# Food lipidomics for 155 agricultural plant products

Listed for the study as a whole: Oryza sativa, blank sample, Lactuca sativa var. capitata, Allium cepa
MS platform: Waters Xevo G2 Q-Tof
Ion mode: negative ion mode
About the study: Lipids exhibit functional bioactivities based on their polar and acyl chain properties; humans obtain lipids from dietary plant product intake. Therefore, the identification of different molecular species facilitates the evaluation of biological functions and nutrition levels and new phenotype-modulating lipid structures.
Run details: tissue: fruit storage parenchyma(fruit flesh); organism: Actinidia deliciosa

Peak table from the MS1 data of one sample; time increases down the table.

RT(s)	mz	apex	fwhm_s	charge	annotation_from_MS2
167	435.958	5.6e2	1	-
168	183.946	9.3e2	4	-
169	180.842	5.6e2	3	-
169	109.042	5.3e2	2	-
172	322.720	7.5e2	3	-
174	183.948	7.2e2	4	-
174	158.977	8.3e2	3	-
174	255.235	5.8e2	3	-
175	133.015	7.0e2	9	-
178	322.713	6.8e2	1	-
181	320.719	7.4e2	2	-
186	176.842	1.2e3	4	-
186	457.944	5.7e2	2	-
187	183.946	6.7e2	1	-
189	405.029	5.6e2	1	-
189	158.977	7.4e2	5	-
190	176.842	1.0e3	3	-
191	619.423	1.3e3	5	-
191	133.014	6.3e2	7	-
193	853.488	3.2e3	3	1
193	837.486	1.9e3	3	-
194	158.976	9.8e2	5	-
194	192.022	5.5e2	6	-
195	607.424	2.2e3	4	-
196	607.419	2.5e3	3	1
196	447.951	6.6e2	3	-
196	320.718	5.4e2	1	-
197	619.422	7.8e3	4	1
198	180.840	8.2e2	12	-
198	109.041	6.3e2	13	-
199	609.397	1.3e3	3	1
199	180.844	8.4e2	6	-
199	736.493	7.0e2	4	-
200	829.484	1.1e3	5	-
200	158.974	7.8e2	4	-
201	283.264	1.1e3	2	1
201	180.838	6.6e2	4	-
201	405.034	6.0e2	3	-
201	499.381	1.2e3	5	1
203	839.499	1.8e3	6	-
204	621.438	3.1e4	5	1
204	611.410	4.3e3	5	1
204	612.409	1.5e3	4	-
204	638.425	7.3e2	6	-
204	614.404	5.8e2	5	-
204	855.503	3.4e3	3	1
206	133.016	5.6e2	2	-
209	178.843	1.6e3	55	-
209	158.977	9.6e2	15	-
209	183.947	6.0e2	7	-
210	637.431	1.2e3	2	-
210	100.934	1.4e3	14	-
210	738.519	1.4e3	3	1
211	981.578	1.1e4	4	1
211	815.500	6.5e3	4	1
211	998.575	1.0e3	4	1
211	1095.554	6.2e2	3	1
212	935.571	1.7e3	5	-
212	936.592	9.2e2	6	-
213	831.503	3.5e4	5	1	PI 34:3, C43H77O13P [M-H]-
213	929.465	6.3e2	4	-
214	841.513	8.1e3	4	1
215	857.519	1.4e4	4	1	PI 36:4, C45H79O13P [M-H]-
216	355.324	2.5e3	6	-
216	756.485	1.8e3	7	-
216	791.502	6.3e2	4	-
217	822.529	7.3e3	7	1	PC 36:6, C44H76NO8P [M+HCOO]-
217	807.500	1.1e3	4	1
217	957.584	1.0e3	4	-
218	734.478	1.9e4	4	1	PE 36:6, C41H70NO8P [M-H]-
218	743.488	3.4e3	3	1
218	762.506	5.7e2	4	-
220	730.551	1.9e3	2	1
220	766.529	1.4e3	4	-
221	776.556	2.3e3	2	1
221	817.518	1.9e3	5	1
221	765.516	1.7e3	2	-
221	793.541	6.6e2	4	1
221	890.532	6.4e2	5	-
221	846.519	1.1e3	3	-
221	766.520	1.4e3	3	-
222	983.598	4.3e3	4	1
222	798.533	1.4e3	8	-
222	769.504	9.9e2	5	1
222	937.585	6.9e2	4	1
223	833.520	1.6e4	4	1	PI 34:2, C43H79O13P [M-H]-
223	1000.588	5.6e2	6	-
223	691.427	6.3e2	6	1
224	710.481	1.7e3	5	1
224	843.525	2.2e3	5	1
224	695.472	6.8e2	2	-
224	671.464	6.1e2	10	1
224	799.533	5.6e2	4	-
225	691.435	6.7e2	10	1
225	973.578	5.8e2	7	-
226	819.527	2.1e4	4	1
226	758.543	1.2e4	4	1
226	712.537	7.6e3	4	1
226	775.530	3.2e3	7	1
226	748.513	2.9e3	4	1
226	836.523	2.5e3	6	1
226	872.521	1.8e3	2	1
226	810.508	1.5e3	4	1
226	933.497	6.7e2	3	-
226	133.014	6.4e2	14	-
228	369.337	2.7e3	4	1
228	1009.614	1.1e3	4	-
229	824.545	9.0e3	9	1	PC 36:5, C44H78NO8P [M+HCOO]-
229	793.523	1.9e3	5	-
229	746.511	8.2e2	7	-
230	736.493	2.0e4	4	1	PE 36:5, C41H72NO8P [M-H]-
230	859.535	6.0e3	5	1	PI 36:3, C45H81O13P [M-H]-
230	765.514	9.4e2	7	-
232	959.599	3.4e3	7	1
233	791.529	1.6e3	2	-
233	742.548	1.0e3	5	-
233	812.533	6.4e2	6	-
233	795.534	2.0e3	6	1
233	760.562	1.0e3	4	-
234	158.973	7.9e2	5	-
235	985.614	2.1e4	4	1
235	835.536	8.5e3	6	1	PI 34:1, C43H81O13P [M-H]-
235	939.608	3.3e3	4	1
235	1002.599	1.7e3	5	1
235	784.517	1.6e3	4	-
235	975.588	1.5e3	5	1
235	1099.591	9.2e2	4	-
235	1100.576	6.2e2	5	-
236	845.546	3.8e3	4	1
237	694.457	5.6e2	8	-
238	861.553	3.4e3	3	1
238	722.505	6.7e2	4	-
238	800.546	1.3e4	7	1	PC 34:3, C42H78NO8P [M+HCOO]-
239	712.495	1.8e4	4	1	PE 34:3, C39H72NO8P [M-H]-
239	383.353	5.4e3	6	-
239	821.545	5.4e3	5	-
239	1468.045	6.6e2	4	-
240	747.524	2.6e3	7	1
240	962.616	1.2e3	6	-
240	767.532	7.5e2	5	-
242	826.562	1.6e4	8	1
242	766.542	1.2e3	8	-
243	738.510	2.2e4	5	1	PE 36:4, C41H74NO8P [M-H]-
243	1520.062	9.1e2	4	-
244	961.615	1.7e3	7	-
245	793.545	6.2e2	8	-
246	688.493	1.5e3	4	1
246	776.547	1.4e3	7	1
247	798.534	7.0e2	4	-
248	987.630	3.4e3	4	1
248	816.547	6.9e2	11	-
248	814.551	5.8e2	3	-
248	941.622	5.7e2	3	-
248	1005.616	6.3e2	2	-
248	764.529	5.9e2	4	1
248	852.588	5.3e2	5	-
249	801.540	8.9e2	2	-
249	693.456	8.9e2	6	-
249	180.838	8.1e2	8	-
249	819.537	6.8e2	2	-
250	726.505	1.1e3	3	1
250	669.454	8.6e2	9	-
251	696.471	6.4e2	11	-
251	1496.090	6.1e2	4	-
252	714.509	1.2e4	4	1	PE 34:2, C39H74NO8P [M-H]-
252	802.560	7.8e3	8	1	C43H81NO10P-
252	397.369	2.6e3	5	1
252	814.546	9.9e2	8	-
254	823.561	1.2e4	5	1
254	840.551	2.0e3	4	-
254	815.541	9.8e2	6	-
254	863.564	1.7e3	5	-
254	842.563	7.6e2	5	-
254	841.566	7.4e2	7	-
256	769.556	5.9e2	6	-
256	1519.096	5.3e2	4	-
256	740.526	9.8e3	5	1	PE 36:3, C41H76NO8P [M-H]-
256	828.577	8.6e3	15	1
257	812.548	2.4e3	7	-
259	795.568	6.5e2	3	1
259	768.558	8.1e2	8	-
260	845.569	8.4e2	9	-
260	819.563	7.5e2	10	-
260	133.013	6.6e2	7	-
260	599.491	6.0e2	3	-
261	818.550	7.3e2	11	-
261	799.565	6.9e2	3	-
261	980.625	6.7e2	2	-
261	979.607	1.1e3	4	-
261	697.475	8.6e2	3	-
261	800.561	6.9e2	3	-
261	109.041	6.1e2	3	-
262	989.643	4.5e3	5	1
262	1006.632	9.9e2	4	1
262	943.640	6.5e2	4	1
263	766.534	6.6e2	4	1
263	981.617	6.3e2	5	1
263	728.535	5.5e2	5	-
263	816.574	5.4e2	3	-
264	158.976	8.6e2	24	-
